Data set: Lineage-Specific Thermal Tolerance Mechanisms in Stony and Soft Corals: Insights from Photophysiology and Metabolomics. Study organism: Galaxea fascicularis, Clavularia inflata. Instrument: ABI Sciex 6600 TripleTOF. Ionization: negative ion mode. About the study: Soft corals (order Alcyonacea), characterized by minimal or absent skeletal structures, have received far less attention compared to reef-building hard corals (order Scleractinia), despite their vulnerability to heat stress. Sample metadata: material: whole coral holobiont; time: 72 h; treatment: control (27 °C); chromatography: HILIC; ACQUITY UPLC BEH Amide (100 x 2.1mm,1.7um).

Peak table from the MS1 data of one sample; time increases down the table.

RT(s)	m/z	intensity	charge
160	353.233	2.9e6	-
160	575.227	2.7e6	-
160	135.895	2.2e6	-
160	159.966	1.9e6	-
160	687.337	1.8e6	-
160	496.157	1.7e6	-
160	107.726	1.5e6	-
160	492.163	1.1e6	-
160	984.519	9.7e5	-
160	689.334	9.0e5	-
160	613.240	1.4e7	1
160	665.185	4.6e6	1
160	107.279	4.2e6	-
160	152.937	3.9e6	-
160	215.033	3.0e6	-
160	107.390	2.5e6	-
160	243.099	2.4e6	-
160	371.110	2.1e6	-
160	629.211	1.6e6	-
160	243.028	1.3e6	-
160	263.031	1.2e6	-
160	635.220	1.1e6	-
160	593.237	1.0e6	-
160	132.900	9.7e5	-
160	352.221	8.5e5	-
160	202.036	7.6e5	-
160	183.007	7.5e5	-
160	136.999	7.0e5	-
160	162.049	6.9e5	-
161	126.970	9.1e6	-
161	525.090	8.9e6	1
161	107.503	7.4e6	3
161	705.290	7.1e6	1
161	649.207	4.8e6	1
161	107.615	4.0e6	-
161	228.028	2.9e6	-
161	270.109	2.9e6	-
161	154.934	2.7e6	-
161	195.811	2.5e6	-
161	367.212	2.4e6	-
161	107.727	2.4e6	-
161	529.085	2.1e6	-
161	577.269	2.0e6	-
161	384.070	1.7e6	-
161	152.047	1.6e6	-
161	366.131	1.5e6	-
161	577.243	1.4e6	-
161	653.202	1.3e6	-
161	107.837	1.2e6	-
161	217.030	1.2e6	-
161	218.031	1.2e6	-
161	353.099	1.1e6	-
161	300.066	1.1e6	-
161	153.031	1.0e6	-
161	160.040	9.6e5	-
161	137.892	9.5e5	-
161	188.057	8.8e5	-
161	205.026	8.6e5	-
161	963.485	7.9e5	-
162	707.307	8.5e6	1
162	222.018	8.0e6	-
162	297.013	5.4e6	-
162	553.268	3.7e6	1
162	124.991	3.2e6	-
162	71.463	2.7e6	-
162	206.023	2.5e6	-
162	299.010	1.8e6	-
162	71.574	1.4e6	-
162	681.289	1.3e6	-
162	953.502	1.2e6	-
162	515.301	1.1e6	-
162	955.595	1.0e6	-
162	175.051	8.2e5	-
162	154.037	8.0e5	-
162	989.496	7.4e5	-
162	481.257	9.7e6	1
162	951.577	5.6e6	1
162	541.269	2.6e6	-
162	170.911	2.4e6	-
162	439.137	1.9e6	-
162	657.140	1.9e6	1
162	830.584	1.6e6	1
162	243.992	1.5e6	-
162	176.035	1.4e6	-
162	185.046	9.1e5	-
162	216.981	8.6e5	-
162	238.012	7.8e5	-
162	365.197	7.7e5	-
163	941.502	4.3e6	1
163	497.325	4.0e6	1
163	627.285	3.7e6	-
163	197.808	2.9e6	-
163	224.015	2.6e6	-
163	311.296	1.2e6	-
163	551.468	1.2e6	-
163	537.453	7.4e5	-
163	520.246	7.2e5	-
163	759.337	7.1e5	-
164	155.911	8.2e6	-
164	148.864	7.5e6	-
